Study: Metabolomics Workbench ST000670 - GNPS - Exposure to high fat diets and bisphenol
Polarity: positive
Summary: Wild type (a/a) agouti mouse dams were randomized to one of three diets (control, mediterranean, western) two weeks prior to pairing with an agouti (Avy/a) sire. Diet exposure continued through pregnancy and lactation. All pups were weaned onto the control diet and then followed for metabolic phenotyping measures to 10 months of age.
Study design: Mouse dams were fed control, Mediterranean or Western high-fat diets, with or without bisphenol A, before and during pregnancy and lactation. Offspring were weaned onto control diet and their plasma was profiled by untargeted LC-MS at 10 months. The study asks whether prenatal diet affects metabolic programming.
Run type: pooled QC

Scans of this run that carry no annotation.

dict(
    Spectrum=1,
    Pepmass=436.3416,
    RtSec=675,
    peaks=[
    (149.0230, 1.00),
    (391.2809, 0.81),
    (436.3373, 0.66),
    (167.0336, 0.19),
    (279.1566, 0.12),
    (88.1135, 0.10),
    (419.3121, 0.08),
    (102.1281, 0.08),
    (71.0880, 0.05),
    (393.9630, 0.02)
]
)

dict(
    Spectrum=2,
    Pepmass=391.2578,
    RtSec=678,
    peaks=[
    (149.0237, 1.00),
    (167.0338, 0.13),
    (279.1590, 0.05),
    (71.0870, 0.03),
    (113.1324, 0.02)
]
)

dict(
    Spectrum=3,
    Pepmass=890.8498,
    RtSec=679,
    peaks=[
    (890.8470, 1.00),
    (591.5683, 0.71),
    (869.7904, 0.68),
    (593.5859, 0.37),
    (617.5856, 0.35),
    (603.5347, 0.13),
    (589.5532, 0.13),
    (873.8231, 0.13),
    (645.6168, 0.07),
    (575.5013, 0.07)
]
)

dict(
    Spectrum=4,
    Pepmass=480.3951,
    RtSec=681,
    peaks=[
    (88.1128, 1.00),
    (397.3823, 0.94),
    (480.3957, 0.65),
    (89.1160, 0.39),
    (445.3519, 0.05),
    (463.3805, 0.05),
    (397.3031, 0.04),
    (397.2637, 0.03),
    (397.3189, 0.03),
    (315.3052, 0.03)
]
)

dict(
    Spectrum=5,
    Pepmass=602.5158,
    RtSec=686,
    peaks=[
    (492.4045, 1.00),
    (602.5175, 0.84),
    (88.1133, 0.62),
    (369.3516, 0.38),
    (363.1680, 0.23),
    (475.3014, 0.17),
    (419.2327, 0.14),
    (307.1089, 0.11),
    (441.3184, 0.07),
    (383.3353, 0.07)
]
)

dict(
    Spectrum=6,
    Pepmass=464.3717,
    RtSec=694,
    peaks=[
    (413.2646, 1.00),
    (464.3694, 0.14),
    (74.0975, 0.11),
    (301.1412, 0.05),
    (447.1154, 0.02),
    (88.1135, 0.02)
]
)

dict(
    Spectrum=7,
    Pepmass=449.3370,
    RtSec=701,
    peaks=[
    (149.0233, 1.00),
    (391.2838, 0.17),
    (59.0627, 0.14),
    (167.0348, 0.08),
    (279.1605, 0.06),
    (449.3332, 0.06),
    (191.0696, 0.03)
]
)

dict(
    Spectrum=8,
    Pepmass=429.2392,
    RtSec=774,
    peaks=[
    (429.2392, 1.00),
    (165.0907, 0.80),
    (383.3299, 0.18),
    (163.1112, 0.05),
    (205.1221, 0.05),
    (88.1134, 0.04),
    (401.3401, 0.04),
    (191.1056, 0.03),
    (371.1628, 0.03),
    (149.0977, 0.03)
]
)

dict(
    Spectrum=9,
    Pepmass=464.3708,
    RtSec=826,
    peaks=[
    (464.3719, 1.00),
    (74.0979, 0.80),
    (88.1130, 0.13),
    (149.0225, 0.10),
    (171.1384, 0.09),
    (447.1180, 0.09),
    (447.3430, 0.06),
    (361.0277, 0.05),
    (431.0833, 0.05),
    (359.0280, 0.04)
]
)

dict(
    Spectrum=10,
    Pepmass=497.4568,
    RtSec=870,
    peaks=[
    (415.2705, 1.00),
    (441.2149, 0.48),
    (497.4576, 0.40),
    (377.2091, 0.29),
    (480.4023, 0.27),
    (415.3006, 0.22),
    (395.2140, 0.21),
    (414.2729, 0.20),
    (88.1120, 0.19),
    (184.0745, 0.17)
]
)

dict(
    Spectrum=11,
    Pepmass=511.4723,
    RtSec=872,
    peaks=[
    (429.2386, 1.00),
    (497.2771, 0.88),
    (415.2726, 0.35),
    (497.3409, 0.33),
    (470.3466, 0.28),
    (330.8975, 0.27),
    (494.5116, 0.25),
    (88.1122, 0.18),
    (494.2551, 0.17),
    (494.4126, 0.15)
]
)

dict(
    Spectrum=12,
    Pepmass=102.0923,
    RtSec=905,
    peaks=[
    (60.0469, 1.00),
    (60.0834, 0.91),
    (102.0918, 0.54),
    (58.0674, 0.09),
    (74.0976, 0.05),
    (57.0726, 0.02)
]
)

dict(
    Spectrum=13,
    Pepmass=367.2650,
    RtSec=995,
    peaks=[
    (220.9715, 1.00),
    (280.0963, 0.81),
    (88.1129, 0.41),
    (279.0938, 0.28),
    (280.1693, 0.18),
    (266.1526, 0.13),
    (178.9593, 0.12),
    (238.1523, 0.10),
    (89.1161, 0.10),
    (280.2026, 0.09)
]
)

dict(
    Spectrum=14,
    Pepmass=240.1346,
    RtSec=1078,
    peaks=[
    (240.1341, 1.00),
    (127.0868, 0.84),
    (85.0411, 0.28),
    (198.0891, 0.11),
    (149.0228, 0.06),
    (198.9884, 0.06),
    (156.0771, 0.05),
    (223.1140, 0.04),
    (198.1243, 0.04),
    (153.1035, 0.04)
]
)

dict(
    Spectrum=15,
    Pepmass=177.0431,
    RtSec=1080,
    peaks=[
    (98.9757, 1.00),
    (134.9962, 0.49),
    (116.9852, 0.33),
    (56.9656, 0.30),
    (177.0419, 0.21),
    (119.0903, 0.21),
    (149.0204, 0.19),
    (71.9527, 0.18),
    (153.0082, 0.13),
    (160.0984, 0.12)
]
)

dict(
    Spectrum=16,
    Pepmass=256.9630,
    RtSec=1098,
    peaks=[
    (173.1274, 1.00),
    (98.9763, 0.92),
    (256.9656, 0.75),
    (250.9735, 0.65),
    (190.9538, 0.59),
    (208.9634, 0.38),
    (131.0826, 0.34),
    (112.9234, 0.29),
    (164.0786, 0.24),
    (195.0506, 0.22)
]
)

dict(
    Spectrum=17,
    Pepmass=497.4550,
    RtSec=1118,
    peaks=[
    (292.9848, 1.00),
    (350.9363, 0.44),
    (274.9722, 0.39),
    (395.0676, 0.17),
    (59.0619, 0.13)
]
)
